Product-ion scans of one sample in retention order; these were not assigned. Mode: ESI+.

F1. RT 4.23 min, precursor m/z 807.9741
mz <- c(80.0552, 87.0426, 89.0595, 102.0664, 124.0806, 133.0860, 134.0893, 146.0940, 155.0984, 159.1012, 168.1066, 175.0968, 177.1124, 178.1163, 188.1013, 190.1240, 199.1322, 221.1381, 243.1532, 265.1673, 309.1860, 353.2124)
ab <- c(11, 23, 79, 15, 31, 100, 15, 21, 15, 8, 17, 8, 50, 8, 8, 10, 8, 35, 20, 34, 14, 9)

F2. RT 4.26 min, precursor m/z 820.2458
mz <- c(87.0444, 89.0584, 102.0662, 117.0906, 124.0818, 133.0858, 134.0878, 146.0949, 155.0986, 168.1059, 177.1100, 190.1178, 212.1334, 221.1354, 243.1488, 254.1413, 256.1556, 265.1624, 309.1850, 353.2170, 816.9587, 817.7383)
ab <- c(26, 48, 12, 13, 14, 100, 9, 17, 20, 17, 35, 15, 11, 40, 17, 10, 12, 21, 10, 15, 11, 14)

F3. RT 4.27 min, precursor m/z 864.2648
mz <- c(80.0541, 87.0419, 89.0596, 90.0629, 102.0679, 113.0589, 117.0904, 124.0791, 131.0685, 133.0840, 134.0886, 146.0949, 155.0997, 159.1066, 168.1078, 177.1107, 190.1182, 199.1254, 221.1378, 243.1509, 265.1658, 862.0336)
ab <- c(21, 22, 68, 13, 19, 16, 23, 25, 15, 100, 14, 27, 29, 12, 12, 67, 19, 28, 44, 35, 19, 15)

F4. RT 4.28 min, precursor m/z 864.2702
mz <- c(80.0518, 87.0442, 89.0583, 102.0695, 124.0824, 131.0714, 133.0856, 146.0950, 155.0965, 161.1155, 168.1062, 177.1101, 199.1237, 212.1310, 221.1399, 234.1425, 243.1512, 265.1615, 309.1862, 327.2006, 353.2165, 507.3175)
ab <- c(7, 20, 52, 12, 23, 10, 100, 10, 9, 7, 9, 38, 14, 10, 21, 7, 17, 9, 9, 8, 11, 6)

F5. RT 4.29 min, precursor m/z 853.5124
mz <- c(80.0539, 87.0431, 89.0584, 117.0890, 124.0789, 133.0838, 146.0901, 177.1140, 178.1137, 199.1263, 212.1279, 221.1385, 234.1441, 243.1533, 251.0797, 265.1634, 279.8491, 287.1615, 309.1884, 391.4500, 838.2062, 852.0053)
ab <- c(34, 35, 100, 29, 23, 92, 17, 33, 13, 16, 23, 46, 12, 30, 16, 28, 16, 13, 20, 13, 15, 19)

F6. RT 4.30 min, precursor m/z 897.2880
mz <- c(87.0427, 89.0580, 102.0658, 117.0912, 124.0799, 133.0831, 155.0999, 168.1028, 175.0907, 177.1102, 190.1210, 199.1224, 212.1311, 219.1205, 221.1340, 234.1461, 243.1514, 265.1603, 287.1736, 895.0088, 895.2894, 895.7711)
ab <- c(25, 90, 20, 25, 22, 100, 22, 13, 19, 74, 14, 14, 19, 14, 50, 12, 40, 36, 17, 12, 16, 16)

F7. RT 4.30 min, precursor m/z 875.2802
mz <- c(80.0521, 87.0467, 89.0573, 113.0602, 117.0854, 124.0786, 133.0843, 146.0942, 164.1022, 177.1089, 190.1133, 212.1323, 221.1364, 232.1275, 243.1449, 245.1534, 265.1593, 309.1886, 419.2622, 434.7905, 485.2854, 848.6176)
ab <- c(29, 16, 57, 14, 17, 36, 100, 18, 17, 20, 13, 16, 54, 25, 24, 16, 14, 18, 15, 13, 20, 13)

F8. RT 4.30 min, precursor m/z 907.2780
mz <- c(80.0540, 87.0423, 89.0592, 131.0704, 133.0845, 146.0922, 159.0994, 166.0901, 168.1045, 177.1092, 199.1231, 210.1167, 221.1363, 243.1424, 254.1357, 265.1589, 276.1520, 287.1714, 904.5208, 904.7824, 905.5402, 907.2849)
ab <- c(10, 34, 87, 11, 100, 17, 12, 13, 9, 53, 16, 11, 31, 11, 10, 19, 10, 21, 9, 11, 10, 25)

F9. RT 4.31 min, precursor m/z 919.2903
mz <- c(87.0429, 89.0583, 102.0639, 124.0800, 132.0688, 133.0832, 144.0736, 146.0923, 155.0976, 166.0868, 177.1093, 188.0996, 190.1210, 199.1255, 221.1377, 234.1419, 243.1479, 277.8067, 915.5676, 916.7620, 917.0300, 917.5283)
ab <- c(14, 100, 11, 17, 9, 40, 21, 9, 9, 9, 42, 10, 15, 14, 24, 16, 14, 11, 14, 15, 26, 13)

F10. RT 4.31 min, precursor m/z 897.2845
mz <- c(80.0521, 87.0403, 89.0579, 117.0881, 124.0758, 131.0641, 133.0823, 155.0978, 159.0996, 175.0900, 177.1087, 199.1178, 221.1391, 232.1357, 244.1510, 265.1574, 283.1719, 392.1861, 441.2539, 767.4717, 895.5036, 895.7584)
ab <- c(14, 16, 86, 20, 25, 14, 100, 15, 15, 21, 66, 29, 20, 15, 20, 26, 15, 14, 14, 23, 15, 20)

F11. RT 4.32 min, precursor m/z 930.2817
mz <- c(80.0534, 87.0428, 89.0577, 90.0614, 115.0733, 117.0898, 124.0786, 133.0838, 146.0943, 155.0973, 175.0944, 177.1099, 199.1203, 221.1282, 265.1573, 266.1607, 397.2364, 663.4053, 926.3028, 927.5314, 927.7878, 928.5483)
ab <- c(16, 13, 92, 10, 9, 16, 14, 100, 9, 13, 11, 40, 15, 18, 23, 14, 11, 9, 10, 13, 19, 13)

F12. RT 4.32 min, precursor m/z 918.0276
mz <- c(87.0422, 89.0410, 89.0576, 102.0652, 117.0899, 124.0759, 131.0662, 133.0829, 155.0932, 159.0975, 168.1019, 177.1080, 199.1175, 221.1382, 222.1350, 234.1421, 243.1465, 265.1638, 293.1549, 309.1840, 353.2131, 441.2677)
ab <- c(17, 12, 55, 15, 17, 10, 11, 100, 15, 12, 19, 70, 21, 34, 19, 10, 27, 27, 10, 11, 10, 10)

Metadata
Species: Homo sapiens
MS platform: impact
This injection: clinical group: healthy; material: feces; extract: ethanol-water (9:1); method: C18 reverse phase, ESI positive, Maxis Impact HD; time: day 18
Study: Malawi Legume Study
Accession: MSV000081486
